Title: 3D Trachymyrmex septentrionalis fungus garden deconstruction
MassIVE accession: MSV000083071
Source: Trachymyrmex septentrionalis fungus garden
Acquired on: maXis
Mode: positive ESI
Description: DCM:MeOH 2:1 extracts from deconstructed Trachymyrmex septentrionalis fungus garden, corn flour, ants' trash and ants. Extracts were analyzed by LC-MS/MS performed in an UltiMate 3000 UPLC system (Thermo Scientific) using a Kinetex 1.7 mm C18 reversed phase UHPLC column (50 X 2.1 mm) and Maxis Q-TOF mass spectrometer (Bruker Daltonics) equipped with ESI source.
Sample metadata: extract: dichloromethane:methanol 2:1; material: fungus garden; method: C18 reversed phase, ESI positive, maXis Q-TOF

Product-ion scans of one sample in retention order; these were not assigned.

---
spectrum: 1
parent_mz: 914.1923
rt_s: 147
mz_array: [644.0042, 295.1906, 294.1749, 293.1717, 291.1587]
intensity_array: [0.12, 0.06, 0.20, 1.00, 0.20]

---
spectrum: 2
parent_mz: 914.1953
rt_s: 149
mz_array: [645.0106, 644.0135, 294.1713, 293.1722, 292.1551, 291.1508]
intensity_array: [0.04, 0.26, 0.22, 1.00, 0.04, 0.11]

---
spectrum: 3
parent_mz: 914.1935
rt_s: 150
mz_array: [644.0098, 294.1747, 293.1719, 291.1556]
intensity_array: [0.33, 0.22, 1.00, 0.16]

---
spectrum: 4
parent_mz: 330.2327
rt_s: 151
mz_array: [328.1917, 311.1741, 238.1532, 230.1424, 219.1276, 185.1661, 173.1289, 146.1194, 142.1201, 141.0405, 136.0780, 136.0411, 123.1193, 120.0826, 119.0507, 116.1073, 116.0688, 110.0734]
intensity_array: [0.10, 0.13, 0.10, 0.09, 0.09, 0.11, 0.17, 0.20, 0.12, 0.09, 1.00, 0.09, 0.18, 0.27, 0.16, 0.62, 0.11, 0.12]

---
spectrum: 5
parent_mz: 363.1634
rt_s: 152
mz_array: [363.1615, 306.1606, 305.1569, 226.1096, 222.0732, 220.0959, 204.0839, 188.0935, 178.0511, 166.0877, 136.0743, 128.1057, 120.0831]
intensity_array: [1.00, 0.06, 0.48, 0.02, 0.04, 0.05, 0.03, 0.02, 0.03, 0.03, 0.02, 0.07, 0.06]

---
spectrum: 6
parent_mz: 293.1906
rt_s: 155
mz_array: [203.1092, 202.1077, 193.1385, 145.0506, 123.1168, 102.0934]
intensity_array: [0.09, 1.00, 0.07, 0.18, 0.18, 0.26]

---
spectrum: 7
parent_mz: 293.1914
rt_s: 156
mz_array: [228.1218, 203.1102, 202.1080, 193.1401, 145.0503, 123.1180, 102.0935]
intensity_array: [0.08, 0.06, 1.00, 0.06, 0.20, 0.20, 0.28]

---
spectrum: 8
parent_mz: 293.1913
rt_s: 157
mz_array: [228.1188, 203.1108, 202.1070, 145.0499, 123.1191, 102.0928]
intensity_array: [0.05, 0.12, 1.00, 0.23, 0.23, 0.28]

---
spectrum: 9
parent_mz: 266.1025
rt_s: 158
mz_array: [248.0907, 220.0994, 205.0693, 204.0647, 192.0670, 178.0514, 166.0510, 129.1040, 120.9968]
intensity_array: [0.07, 0.16, 0.13, 1.00, 0.11, 0.38, 0.06, 0.05, 0.05]

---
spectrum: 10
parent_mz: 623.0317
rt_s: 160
mz_array: [623.0320, 559.0211, 558.0174, 541.0092, 540.0062, 478.9870, 477.9890, 475.9943, 457.9836, 455.9881, 415.9722, 413.9770, 393.9698, 373.9651, 353.9556, 351.9588, 331.9530, 289.9429]
intensity_array: [0.92, 0.05, 0.33, 0.10, 1.00, 0.05, 0.39, 0.23, 0.08, 0.21, 0.15, 0.17, 0.22, 0.05, 0.06, 0.09, 0.12, 0.06]

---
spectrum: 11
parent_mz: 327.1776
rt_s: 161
mz_array: [327.1799, 325.1579, 298.1682, 297.1665, 284.0919, 271.1522, 263.1677, 231.1706, 217.1592, 195.0995, 191.0824, 185.1613, 171.1501, 159.0811, 136.0791, 130.0881, 124.0445, 110.0666]
intensity_array: [1.00, 0.23, 0.10, 0.45, 0.09, 0.08, 0.09, 0.08, 0.09, 0.11, 0.15, 0.08, 0.11, 0.08, 0.09, 0.10, 0.08, 0.09]

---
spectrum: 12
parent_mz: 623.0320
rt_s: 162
mz_array: [623.0317, 558.0171, 541.0072, 540.0054, 477.9892, 475.9933, 457.9820, 455.9869, 415.9719, 413.9767, 395.9668, 393.9701, 353.9570, 351.9599, 331.9543, 329.9568, 290.9272, 289.9437]
intensity_array: [0.93, 0.32, 0.11, 1.00, 0.39, 0.21, 0.07, 0.20, 0.12, 0.16, 0.04, 0.24, 0.05, 0.07, 0.11, 0.04, 0.05, 0.07]

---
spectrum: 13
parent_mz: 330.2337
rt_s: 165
mz_array: [328.1853, 284.0900, 235.0594, 200.0838, 198.1850, 185.1630, 173.1376, 171.1467, 166.0591, 164.0358, 136.0786, 132.1018, 123.1194, 121.0675, 116.1081, 116.0751, 115.0370, 110.0746]
intensity_array: [0.09, 0.22, 0.09, 0.11, 0.09, 0.09, 0.14, 0.20, 0.14, 0.12, 0.09, 0.11, 0.29, 0.12, 1.00, 0.10, 0.10, 0.10]

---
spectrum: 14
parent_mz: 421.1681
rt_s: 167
mz_array: [421.1672, 419.2221, 375.1633, 364.1663, 363.1621, 319.1326, 305.1531, 262.1328, 220.0965, 216.1232, 205.0993, 204.0889, 178.0515, 159.0925, 151.0401, 141.0727, 136.0781, 110.0742]
intensity_array: [1.00, 0.04, 0.03, 0.10, 0.60, 0.04, 0.07, 0.04, 0.25, 0.03, 0.03, 0.05, 0.17, 0.06, 0.04, 0.03, 0.10, 0.04]

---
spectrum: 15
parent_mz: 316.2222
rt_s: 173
mz_array: [262.0656, 260.0599, 246.1332, 233.0723, 205.0924, 202.1028, 189.0771, 188.0716, 170.0609, 159.0910, 157.1310, 146.0622, 145.0533, 144.0855, 129.1055, 123.1190, 120.0816, 102.0941]
intensity_array: [0.06, 0.19, 0.05, 0.06, 0.05, 0.05, 0.05, 1.00, 0.07, 0.11, 0.08, 0.31, 0.06, 0.07, 0.06, 0.06, 0.10, 0.24]

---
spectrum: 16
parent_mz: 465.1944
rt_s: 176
mz_array: [465.1934, 463.2528, 408.1877, 407.1859, 349.1793, 219.1172, 207.1147, 199.1823, 185.0984, 182.0795, 180.1026, 178.0528, 171.1150, 142.1209, 136.0742, 120.0825, 98.0624, 95.0630]
intensity_array: [1.00, 0.07, 0.12, 0.50, 0.10, 0.04, 0.05, 0.06, 0.06, 0.04, 0.05, 0.04, 0.04, 0.03, 0.05, 0.07, 0.03, 0.04]

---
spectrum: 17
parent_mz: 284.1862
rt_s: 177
mz_array: [243.1508, 228.1251, 203.1095, 202.1076, 162.0770, 145.0506, 123.1176, 102.0947]
intensity_array: [0.05, 0.08, 0.09, 1.00, 0.08, 0.32, 0.16, 0.04]

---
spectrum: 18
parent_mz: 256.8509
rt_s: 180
mz_array: [253.1580, 245.1588, 204.1104, 203.1110, 202.1069, 201.1125, 186.1046, 184.1005, 183.0810, 173.0264, 169.0981, 145.0501, 128.1064, 127.0377, 123.1186, 119.0884, 103.0933, 102.0932]
intensity_array: [0.06, 0.06, 0.11, 0.14, 0.99, 0.06, 0.08, 0.07, 0.07, 0.06, 0.07, 0.32, 0.07, 0.06, 0.52, 0.08, 0.06, 1.00]

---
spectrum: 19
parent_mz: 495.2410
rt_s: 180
mz_array: [495.2420, 493.2973, 439.2384, 438.2396, 437.2339, 233.1209, 213.1197, 186.1174, 183.1136, 169.1340, 162.0249, 144.0678, 136.0744]
intensity_array: [1.00, 0.01, 0.01, 0.04, 0.24, 0.01, 0.01, 0.02, 0.01, 0.01, 0.01, 0.01, 0.03]

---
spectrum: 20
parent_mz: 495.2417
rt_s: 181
mz_array: [495.2406, 493.2942, 438.2368, 437.2346, 323.1397, 275.0993, 213.1616, 213.1263, 211.1050, 205.1031, 201.1240, 186.0793, 185.1609, 173.1320, 157.1113, 151.0866, 136.0785, 130.0551]
intensity_array: [1.00, 0.02, 0.05, 0.24, 0.03, 0.03, 0.03, 0.04, 0.02, 0.03, 0.05, 0.02, 0.02, 0.02, 0.03, 0.02, 0.04, 0.02]

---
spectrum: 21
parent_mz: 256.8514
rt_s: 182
mz_array: [245.1499, 228.1218, 227.1474, 203.1134, 202.1078, 193.1406, 184.1744, 166.0565, 162.0766, 159.1180, 145.0517, 131.0672, 128.1091, 123.1185, 116.1110, 116.0727, 102.0934]
intensity_array: [0.10, 0.07, 0.04, 0.09, 1.00, 0.09, 0.04, 0.05, 0.08, 0.04, 0.43, 0.05, 0.08, 0.45, 0.08, 0.06, 0.79]

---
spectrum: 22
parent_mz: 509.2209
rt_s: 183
mz_array: [509.2213, 507.2795, 452.2132, 451.2138, 451.1667, 393.2018, 337.1582, 295.1210, 277.1127, 249.1245, 233.1555, 227.1443, 213.1265, 187.1064, 185.1626, 136.0794, 120.0827, 116.0734]
intensity_array: [1.00, 0.06, 0.08, 0.30, 0.03, 0.04, 0.03, 0.03, 0.03, 0.07, 0.03, 0.03, 0.05, 0.03, 0.04, 0.05, 0.09, 0.03]

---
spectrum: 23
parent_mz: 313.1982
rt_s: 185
mz_array: [313.1976, 311.1844, 296.1913, 295.1829, 270.1834, 260.0571, 251.1401, 232.0597, 191.0854, 169.0479, 146.1195, 146.0633, 136.0755, 130.0685, 121.0830, 120.0825, 119.0876, 103.0535]
intensity_array: [1.00, 0.22, 0.03, 0.06, 0.03, 0.04, 0.03, 0.04, 0.04, 0.03, 0.03, 0.03, 0.04, 0.03, 0.10, 0.66, 0.03, 0.04]

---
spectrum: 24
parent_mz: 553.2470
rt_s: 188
mz_array: [553.2460, 551.3099, 496.2487, 495.2425, 437.2375, 352.1697, 330.2106, 311.1823, 288.0845, 243.1321, 228.1353, 220.0985, 215.1382, 185.0868, 183.1523, 170.1160, 136.0805, 120.0813]
intensity_array: [1.00, 0.04, 0.05, 0.28, 0.03, 0.02, 0.02, 0.03, 0.05, 0.03, 0.03, 0.03, 0.05, 0.03, 0.06, 0.03, 0.03, 0.04]

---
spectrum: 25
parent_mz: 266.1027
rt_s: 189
mz_array: [221.1016, 220.0975, 179.0527, 178.0505, 166.0518, 164.0315, 123.0466, 120.0844]
intensity_array: [0.17, 1.00, 0.06, 0.38, 0.43, 0.04, 0.08, 0.09]

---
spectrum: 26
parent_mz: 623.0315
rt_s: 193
mz_array: [623.0325, 558.0174, 541.0090, 540.0058, 478.9891, 477.9898, 475.9926, 457.9833, 455.9870, 415.9719, 413.9770, 393.9698, 373.9637, 351.9597, 331.9539, 290.9272, 289.9440, 287.9476]
intensity_array: [0.91, 0.33, 0.11, 1.00, 0.04, 0.38, 0.24, 0.06, 0.21, 0.14, 0.14, 0.22, 0.05, 0.09, 0.11, 0.05, 0.06, 0.05]

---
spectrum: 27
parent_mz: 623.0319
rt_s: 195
mz_array: [623.0319, 559.0229, 558.0167, 541.0078, 540.0055, 478.9832, 477.9885, 475.9930, 457.9836, 455.9873, 415.9715, 413.9752, 393.9698, 373.9643, 353.9569, 351.9594, 331.9539, 289.9432]
intensity_array: [1.00, 0.04, 0.32, 0.11, 0.99, 0.04, 0.36, 0.22, 0.06, 0.16, 0.12, 0.13, 0.19, 0.04, 0.04, 0.07, 0.10, 0.06]

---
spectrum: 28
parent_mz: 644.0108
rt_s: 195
mz_array: [642.3043, 641.2991, 602.0285, 583.2971, 466.2659, 350.0547, 302.1380, 286.1497, 284.1260, 261.1497, 258.0764, 257.1640, 235.0794, 198.1211, 191.1163, 184.0923, 161.0913, 116.0734]
intensity_array: [0.30, 1.00, 0.10, 0.16, 0.09, 0.15, 0.09, 0.14, 0.09, 0.09, 0.33, 0.09, 0.12, 0.09, 0.11, 0.09, 0.11, 0.11]

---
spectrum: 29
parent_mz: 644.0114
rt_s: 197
mz_array: [644.0108, 642.3029, 641.2965, 602.0249, 583.2966, 415.2202, 344.1454, 261.1466, 199.1763, 129.0990]
intensity_array: [0.24, 0.39, 1.00, 0.24, 0.14, 0.04, 0.07, 0.04, 0.05, 0.04]

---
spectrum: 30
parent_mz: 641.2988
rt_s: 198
mz_array: [641.2967, 603.0308, 602.0241, 583.2919, 582.0162, 540.0133, 415.2228, 312.1906, 311.1862, 290.9885, 284.1208, 270.1180, 252.1441, 217.1310, 213.1209, 197.1290, 183.1470, 159.0907]
intensity_array: [1.00, 0.05, 0.21, 0.21, 0.06, 0.06, 0.06, 0.06, 0.05, 0.05, 0.08, 0.04, 0.04, 0.05, 0.05, 0.05, 0.05, 0.05]

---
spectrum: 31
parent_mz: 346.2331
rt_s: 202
mz_array: [280.1750, 233.1465, 203.1232, 202.1122, 201.1301, 197.1037, 195.1144, 180.1123, 173.1291, 173.0881, 146.1181, 128.1077]
intensity_array: [0.04, 0.04, 0.04, 0.06, 0.06, 0.05, 0.05, 0.04, 1.00, 0.05, 0.24, 0.11]

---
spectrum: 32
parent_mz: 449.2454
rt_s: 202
mz_array: [447.2562, 430.2473, 429.2440, 273.1900, 256.1276, 231.0856, 207.1127, 120.0817, 110.0728]
intensity_array: [1.00, 0.07, 0.31, 0.06, 0.04, 0.08, 0.04, 0.10, 0.06]

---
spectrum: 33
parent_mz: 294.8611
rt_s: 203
mz_array: [293.1751, 293.1233, 236.0499, 228.1284, 227.1395, 217.1251, 216.1238, 202.1079, 184.1360, 180.1020, 169.0974, 159.0662, 145.0519, 143.0847, 123.1171, 102.0947, 99.0484, 95.0523]
intensity_array: [0.13, 0.14, 0.08, 0.10, 0.19, 0.11, 0.57, 1.00, 0.07, 0.07, 0.06, 0.20, 0.32, 0.07, 0.37, 0.34, 0.08, 0.07]

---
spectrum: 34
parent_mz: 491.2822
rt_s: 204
mz_array: [491.2821, 474.2768, 473.2713, 456.2623, 455.2650, 433.2717, 276.1141, 275.1111, 251.0788, 202.1131, 201.1306, 185.0936]
intensity_array: [1.00, 0.08, 0.26, 0.05, 0.09, 0.04, 0.08, 0.77, 0.04, 0.05, 0.04, 0.03]

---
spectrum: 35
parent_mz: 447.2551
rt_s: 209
mz_array: [447.2560, 445.2524, 431.2530, 430.2482, 429.2421, 371.2446, 275.1057, 235.1331, 231.0831, 217.1066, 215.1402, 202.1129, 185.1007, 173.1285, 159.0884, 147.1142, 146.0580, 120.0821]
intensity_array: [1.00, 0.04, 0.03, 0.10, 0.48, 0.04, 0.04, 0.04, 0.16, 0.05, 0.04, 0.03, 0.08, 0.06, 0.04, 0.04, 0.04, 0.05]

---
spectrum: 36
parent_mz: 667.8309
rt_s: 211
mz_array: [658.8204, 622.0387, 586.2971, 448.2224, 392.1963, 391.1943, 385.2137, 321.1690, 320.1621, 299.1845, 287.1333, 281.1503, 269.1226, 263.1332, 181.1040, 180.1020, 159.0855, 120.0804]
intensity_array: [0.10, 0.12, 0.15, 0.12, 0.07, 0.06, 0.07, 0.07, 0.21, 0.06, 0.07, 0.28, 0.06, 0.07, 0.11, 1.00, 0.07, 0.23]

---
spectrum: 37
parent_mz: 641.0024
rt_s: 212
mz_array: [639.3151, 603.0433, 602.0200, 582.0163, 539.9913, 438.2374, 413.2000, 341.1991, 285.2018, 285.1572, 262.1198, 257.1181, 245.0770, 215.1275, 201.1276, 186.0999, 167.0884, 120.0818]
intensity_array: [0.13, 0.13, 1.00, 0.08, 0.09, 0.09, 0.08, 0.09, 0.13, 0.08, 0.13, 0.08, 0.08, 0.08, 0.15, 0.11, 0.09, 0.10]

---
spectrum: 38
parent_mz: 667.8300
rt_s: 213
mz_array: [622.0259, 602.0316, 466.2364, 463.7260, 448.2186, 386.2055, 358.1497, 321.1612, 302.0982, 281.1515, 263.1391, 259.1478, 213.1239, 202.0847, 186.0930, 180.1021, 130.0647, 120.0800]
intensity_array: [0.49, 0.12, 0.09, 0.11, 0.12, 0.09, 0.09, 0.14, 0.10, 0.23, 0.10, 0.09, 0.10, 0.11, 0.11, 1.00, 0.23, 0.13]

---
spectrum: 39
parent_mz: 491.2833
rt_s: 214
mz_array: [491.2804, 473.2750, 455.2592, 372.1058, 344.0818, 281.1581, 276.1131, 275.1089, 268.0936, 258.0277, 237.1267, 216.1229, 202.1110, 194.1153, 185.1065, 178.0505, 135.0790, 110.0725]
intensity_array: [1.00, 0.47, 0.12, 0.10, 0.15, 0.10, 0.13, 0.58, 0.19, 0.15, 0.10, 0.17, 0.15, 0.15, 0.10, 0.17, 0.14, 0.11]

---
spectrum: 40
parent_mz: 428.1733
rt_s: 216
mz_array: [251.0750, 250.0713, 222.0411, 204.0661, 202.1087, 178.0504]
intensity_array: [0.10, 1.00, 0.21, 0.15, 0.13, 0.07]

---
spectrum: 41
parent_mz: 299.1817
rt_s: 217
mz_array: [299.1837, 275.0838, 229.0541, 225.1094, 216.1228, 210.0351, 202.1093, 183.1375, 160.0710, 159.0644, 158.1021, 145.0467, 131.0284, 124.1190, 123.1219, 109.0995, 102.0926, 101.0250]
intensity_array: [1.00, 0.05, 0.07, 0.06, 0.12, 0.06, 0.39, 0.05, 0.05, 0.07, 0.05, 0.13, 0.06, 0.06, 0.12, 0.06, 0.06, 0.05]

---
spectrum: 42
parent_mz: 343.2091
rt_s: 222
mz_array: [343.2091, 325.1978, 253.1108, 237.1528, 228.1225, 203.1102, 202.1030, 198.1853, 197.1236, 185.0985, 159.0719, 145.0517, 143.0351, 142.0922, 129.0511, 109.1047, 101.0305, 99.0471]
intensity_array: [1.00, 0.15, 0.03, 0.02, 0.03, 0.03, 0.10, 0.04, 0.02, 0.03, 0.02, 0.03, 0.10, 0.03, 0.03, 0.04, 0.02, 0.03]

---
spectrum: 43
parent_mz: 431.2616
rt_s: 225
mz_array: [431.2592, 429.2454, 413.2501, 388.0914, 272.1774, 245.1335, 227.1529, 218.1074, 217.1050, 216.1251, 202.1070, 200.1373, 200.0964, 187.0839, 170.0659, 159.0675, 145.0507, 123.1175]
intensity_array: [1.00, 0.05, 0.06, 0.07, 0.04, 0.04, 0.04, 0.06, 0.67, 0.08, 0.17, 0.04, 0.04, 0.08, 0.05, 0.07, 0.12, 0.05]

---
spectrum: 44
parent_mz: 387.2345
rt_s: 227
mz_array: [387.2345, 370.2254, 369.2233, 329.2241, 313.1622, 237.1452, 202.1122, 187.0573, 173.0789, 170.0599, 120.0810]
intensity_array: [1.00, 0.03, 0.14, 0.02, 0.01, 0.01, 0.01, 0.04, 0.13, 0.01, 0.01]

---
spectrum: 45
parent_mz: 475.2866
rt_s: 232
mz_array: [475.2859, 473.2779, 459.2953, 458.2814, 457.2775, 399.2668, 276.1117, 275.1097, 261.1300]
intensity_array: [1.00, 0.06, 0.04, 0.11, 0.71, 0.04, 0.07, 0.76, 0.20]

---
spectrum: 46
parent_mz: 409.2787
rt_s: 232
mz_array: [390.2670, 234.0391, 215.0347, 210.1075, 209.1032, 191.0939, 185.1193, 183.1739, 164.0981, 163.0977, 161.1335, 147.0654, 133.0862, 123.1156, 110.1050, 109.1029, 103.0734, 103.0408]
intensity_array: [0.11, 0.07, 0.07, 0.06, 0.45, 0.24, 0.06, 0.15, 0.13, 0.89, 0.10, 0.12, 0.08, 0.06, 0.09, 1.00, 0.09, 0.68]

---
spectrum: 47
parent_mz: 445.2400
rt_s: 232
mz_array: [445.2397, 429.2202, 427.2292, 387.2324, 265.0652, 247.0444, 239.0816, 232.0896, 231.0829, 225.0684, 221.0701, 217.1107, 207.0571, 203.0583, 202.1067, 195.0535, 177.0426, 173.0720]
intensity_array: [1.00, 0.06, 0.12, 0.05, 0.05, 0.03, 0.03, 0.03, 0.37, 0.02, 0.17, 0.03, 0.05, 0.03, 0.07, 0.04, 0.02, 0.02]

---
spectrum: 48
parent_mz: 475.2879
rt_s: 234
mz_array: [475.2869, 458.2796, 457.2758, 417.2835, 399.2614, 276.1151, 275.1096, 265.1597, 262.1395, 261.1310, 253.1539, 221.1344, 209.1299, 197.1373, 175.1139, 166.0727, 147.1185, 123.1167]
intensity_array: [1.00, 0.06, 0.35, 0.03, 0.02, 0.04, 0.37, 0.02, 0.02, 0.20, 0.02, 0.02, 0.02, 0.02, 0.02, 0.02, 0.02, 0.02]

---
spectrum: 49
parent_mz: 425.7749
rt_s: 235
mz_array: [425.7734, 385.2347, 367.2600, 324.2138, 285.1877, 284.1856, 263.1530, 245.1527, 213.1280, 209.1080, 202.1070, 197.1575, 185.1261, 185.1018, 184.1306, 179.1459, 123.1191, 103.0424]
intensity_array: [0.23, 0.13, 0.10, 0.12, 0.20, 0.14, 0.10, 0.15, 0.12, 0.10, 1.00, 0.15, 0.11, 0.12, 0.11, 0.12, 0.37, 0.11]

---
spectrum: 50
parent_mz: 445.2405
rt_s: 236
mz_array: [445.2388, 428.2403, 427.2235, 409.2200, 388.2401, 387.2250, 371.1599, 369.2220, 240.1579, 232.0874, 231.0842, 202.1083, 102.0928]
intensity_array: [1.00, 0.02, 0.11, 0.03, 0.02, 0.04, 0.02, 0.02, 0.02, 0.03, 0.41, 0.03, 0.02]

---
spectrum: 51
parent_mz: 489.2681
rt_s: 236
mz_array: [489.2652, 472.2574, 471.2527, 431.2648, 415.1997, 291.0703, 277.1147, 276.1122, 275.1103, 267.0740, 265.0990, 221.0692, 217.1059, 185.0987, 110.0757]
intensity_array: [1.00, 0.04, 0.18, 0.05, 0.04, 0.04, 0.04, 0.09, 0.65, 0.03, 0.05, 0.04, 0.03, 0.03, 0.04]

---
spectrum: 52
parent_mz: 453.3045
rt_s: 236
mz_array: [451.2432, 281.1461, 275.1662, 253.1338, 235.1202, 207.1242, 195.1178, 185.1184, 183.1866, 177.1148, 151.1017, 147.0714, 133.0860, 131.0756, 121.0881, 110.1030, 109.1033, 103.0422]
intensity_array: [0.09, 0.10, 0.08, 0.38, 0.23, 0.48, 0.08, 0.12, 0.11, 0.07, 0.12, 0.11, 0.41, 0.20, 0.33, 0.09, 0.55, 1.00]

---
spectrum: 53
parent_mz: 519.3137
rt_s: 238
mz_array: [519.3126, 502.3070, 501.3021, 484.3006, 483.2902, 461.3097, 443.2917, 321.1420, 320.1395, 319.1349, 305.1559, 261.1340]
intensity_array: [1.00, 0.08, 0.42, 0.03, 0.04, 0.04, 0.04, 0.03, 0.10, 0.63, 0.05, 0.03]

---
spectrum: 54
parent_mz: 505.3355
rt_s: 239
mz_array: [505.3365, 488.2735, 487.2234, 383.2655, 317.2101, 291.0715, 267.1773, 253.1649, 249.1594, 241.1635, 236.1512, 230.0898, 203.1418, 203.1051, 166.0694, 159.1103, 143.0879, 120.0803]
intensity_array: [1.00, 0.07, 0.09, 0.06, 0.07, 0.09, 0.09, 0.07, 0.06, 0.09, 0.07, 0.05, 0.07, 0.06, 0.07, 0.14, 0.07, 0.11]

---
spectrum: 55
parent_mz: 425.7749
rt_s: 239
mz_array: [384.7272, 337.2104, 331.2099, 328.2385, 324.2137, 284.1890, 271.1680, 267.0885, 266.0815, 241.1767, 234.1209, 203.1122, 202.1086, 177.0835, 162.0766, 145.0464, 124.1207, 123.1158]
intensity_array: [0.10, 0.08, 0.15, 0.08, 0.13, 0.27, 0.15, 0.23, 0.58, 0.19, 0.08, 0.20, 1.00, 0.11, 0.11, 0.16, 0.14, 0.35]

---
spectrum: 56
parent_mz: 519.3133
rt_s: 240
mz_array: [519.3135, 502.3064, 501.3025, 484.2955, 483.2910, 320.1382, 319.1361]
intensity_array: [1.00, 0.11, 0.45, 0.05, 0.19, 0.11, 0.87]

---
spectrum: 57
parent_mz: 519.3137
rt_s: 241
mz_array: [519.3115, 502.3109, 501.3028, 483.2884, 461.3063, 320.1401, 319.1366, 261.1280]
intensity_array: [1.00, 0.07, 0.30, 0.10, 0.06, 0.13, 0.91, 0.06]

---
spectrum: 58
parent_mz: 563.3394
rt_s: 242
mz_array: [563.3389, 547.3314, 546.3296, 545.3270, 528.3245, 527.3187, 506.3363, 505.3356, 365.1694, 364.1657, 363.1621]
intensity_array: [1.00, 0.03, 0.10, 0.30, 0.04, 0.14, 0.02, 0.03, 0.02, 0.08, 0.43]

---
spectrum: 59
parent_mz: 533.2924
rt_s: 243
mz_array: [533.2939, 531.3021, 516.2816, 515.2817, 475.2869, 459.2131, 457.2738, 433.2069, 431.1958, 320.1367, 319.1357, 277.1412, 261.1648, 237.1527, 206.0659, 196.0610, 183.1198, 130.0528]
intensity_array: [1.00, 0.05, 0.06, 0.19, 0.05, 0.03, 0.02, 0.03, 0.03, 0.10, 0.54, 0.02, 0.03, 0.03, 0.02, 0.02, 0.02, 0.02]

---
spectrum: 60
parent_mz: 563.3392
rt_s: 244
mz_array: [563.3409, 561.3228, 561.2573, 546.3361, 545.3278, 545.2720, 527.3146, 506.3331, 505.3427, 488.2496, 365.1715, 364.1566, 363.1633, 247.0930, 231.1351, 190.0434, 171.1172, 103.0587]
intensity_array: [1.00, 0.06, 0.03, 0.05, 0.29, 0.05, 0.07, 0.04, 0.04, 0.03, 0.04, 0.03, 0.36, 0.04, 0.03, 0.04, 0.04, 0.03]

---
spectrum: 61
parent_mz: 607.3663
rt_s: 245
mz_array: [607.3676, 605.3486, 591.3618, 590.3583, 589.3540, 572.3461, 571.3453, 549.3597, 531.3561, 409.1864, 408.1910, 407.1874, 349.1824, 203.1449]
intensity_array: [1.00, 0.02, 0.03, 0.08, 0.28, 0.02, 0.08, 0.02, 0.01, 0.01, 0.05, 0.22, 0.02, 0.01]

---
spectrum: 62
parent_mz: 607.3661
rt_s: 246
mz_array: [607.3669, 605.3097, 591.3644, 590.3543, 589.3557, 571.3386, 549.3832, 549.3481, 409.1930, 408.1875, 407.1901, 349.1929, 264.1451, 180.1025, 175.1168, 146.0557, 110.0736, 98.0588]
intensity_array: [1.00, 0.02, 0.02, 0.07, 0.19, 0.05, 0.02, 0.03, 0.01, 0.03, 0.25, 0.01, 0.01, 0.02, 0.01, 0.01, 0.01, 0.02]

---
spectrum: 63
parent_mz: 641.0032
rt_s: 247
mz_array: [641.0123, 638.4203, 637.4054, 622.0159, 603.0250, 602.0242, 582.0322, 566.3027, 470.1923, 464.2077, 389.2058, 363.1575, 276.1355, 202.1059, 195.1451, 185.0430, 144.0777, 99.9979]
intensity_array: [0.12, 0.33, 0.16, 0.12, 0.15, 1.00, 0.12, 0.07, 0.07, 0.08, 0.07, 0.14, 0.07, 0.10, 0.08, 0.07, 0.08, 0.08]

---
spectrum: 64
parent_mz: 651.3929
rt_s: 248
mz_array: [651.3926, 649.3911, 635.3975, 634.3861, 633.3832, 616.3702, 615.3713, 593.3798, 575.3839, 453.2328, 452.2209, 451.2134, 268.0970, 207.1241]
intensity_array: [1.00, 0.01, 0.02, 0.05, 0.24, 0.02, 0.06, 0.02, 0.01, 0.01, 0.03, 0.13, 0.03, 0.01]

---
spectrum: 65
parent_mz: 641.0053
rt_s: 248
mz_array: [641.0135, 639.4022, 638.3320, 622.0294, 603.0238, 602.0181, 577.3499, 550.3093, 547.2961, 540.9981, 512.2682, 429.2301, 429.1271, 386.2091, 330.0639, 232.0557, 187.1467, 115.0888]
intensity_array: [0.13, 0.11, 0.10, 0.10, 0.20, 1.00, 0.07, 0.06, 0.07, 0.07, 0.09, 0.07, 0.08, 0.07, 0.09, 0.07, 0.08, 0.08]

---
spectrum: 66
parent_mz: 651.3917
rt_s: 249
mz_array: [651.3952, 634.3788, 633.3763, 622.0300, 594.3965, 593.3816, 477.9956, 453.2203, 451.2161, 339.2226, 268.0970, 246.1325, 224.1687, 215.1310, 213.1481, 144.0908, 131.0509, 112.0388]
intensity_array: [1.00, 0.09, 0.22, 0.03, 0.04, 0.05, 0.04, 0.02, 0.27, 0.02, 0.03, 0.02, 0.02, 0.02, 0.02, 0.02, 0.02, 0.02]

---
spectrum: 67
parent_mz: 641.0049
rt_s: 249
mz_array: [639.3785, 638.4185, 637.4243, 622.2949, 603.0222, 602.0228, 518.0164, 511.2414, 510.3134, 367.1993, 327.1725, 285.0557, 228.0857, 217.0795, 177.0563, 170.0831, 147.1207, 124.0780]
intensity_array: [0.08, 0.09, 0.08, 0.08, 0.14, 1.00, 0.09, 0.15, 0.08, 0.08, 0.09, 0.09, 0.09, 0.10, 0.09, 0.08, 0.08, 0.08]

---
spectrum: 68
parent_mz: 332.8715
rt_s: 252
mz_array: [331.2141, 245.1445, 227.1409, 217.1245, 216.1237, 203.1003, 202.1105, 187.0629, 184.1410, 171.1151, 159.0608, 145.0463, 143.0986, 129.1100, 124.1219, 123.1200, 102.0928, 95.0873]
intensity_array: [0.08, 0.10, 0.10, 0.06, 0.72, 0.07, 1.00, 0.07, 0.06, 0.06, 0.09, 0.13, 0.07, 0.06, 0.08, 0.34, 0.12, 0.09]

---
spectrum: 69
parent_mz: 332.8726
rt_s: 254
mz_array: [331.1831, 324.2178, 280.2628, 245.1479, 242.1347, 229.1281, 227.1493, 217.1230, 216.1245, 203.1048, 202.1074, 201.1266, 184.1282, 159.0637, 145.0475, 143.0943, 123.1185, 95.0523]
intensity_array: [0.07, 0.10, 0.09, 0.08, 0.09, 0.09, 0.12, 0.14, 0.43, 0.09, 1.00, 0.08, 0.07, 0.09, 0.24, 0.07, 0.12, 0.08]

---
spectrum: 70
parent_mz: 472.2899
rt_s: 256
mz_array: [472.2930, 457.2770, 417.2873, 372.2225, 371.2189, 324.2179, 284.1822, 275.1108, 258.1703, 217.1278, 216.1236, 202.1081, 201.1194, 162.0797, 159.0671, 145.0512, 123.1195, 101.0250]
intensity_array: [0.18, 0.50, 0.09, 0.10, 0.31, 0.22, 0.11, 0.71, 0.61, 0.17, 1.00, 0.26, 0.09, 0.10, 0.24, 0.15, 0.18, 0.11]

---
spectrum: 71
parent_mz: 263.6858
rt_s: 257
mz_array: [245.1532, 228.1203, 224.1324, 215.0754, 203.1099, 202.1085, 193.1452, 179.0856, 146.0523, 145.0512, 139.0718, 128.1062, 127.0252, 124.0419, 123.1176, 102.0937, 98.0624, 95.0876]
intensity_array: [0.13, 0.09, 0.06, 0.07, 0.21, 1.00, 0.07, 0.09, 0.06, 0.38, 0.07, 0.17, 0.09, 0.06, 0.27, 0.29, 0.08, 0.13]

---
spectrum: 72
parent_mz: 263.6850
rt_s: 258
mz_array: [246.1044, 234.1720, 227.1385, 219.1800, 205.0743, 202.1073, 187.1065, 186.1039, 184.0983, 183.0740, 168.0084, 145.0507, 143.0934, 128.1089, 127.0296, 123.1187, 110.1025, 102.0954]
intensity_array: [0.08, 0.07, 0.11, 0.07, 0.07, 1.00, 0.07, 0.13, 0.10, 0.12, 0.07, 0.22, 0.12, 0.07, 0.09, 0.16, 0.08, 0.16]

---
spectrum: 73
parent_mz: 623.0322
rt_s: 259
mz_array: [623.0322, 558.0172, 541.0089, 540.0058, 477.9891, 475.9943, 457.9828, 455.9864, 415.9723, 413.9778, 393.9707, 353.9555, 351.9594, 333.9504, 331.9537, 291.9375, 290.9271, 289.9435]
intensity_array: [1.00, 0.34, 0.12, 1.00, 0.40, 0.23, 0.07, 0.22, 0.14, 0.14, 0.23, 0.05, 0.08, 0.05, 0.11, 0.05, 0.05, 0.08]

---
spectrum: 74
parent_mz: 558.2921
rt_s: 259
mz_array: [427.2498, 426.2514, 409.2363, 408.2375, 380.2480, 216.1241, 212.1066, 202.1043, 198.1856, 198.1240, 184.1711, 97.0668]
intensity_array: [0.24, 1.00, 0.09, 0.54, 0.08, 0.06, 0.04, 0.06, 0.05, 0.05, 0.05, 0.04]
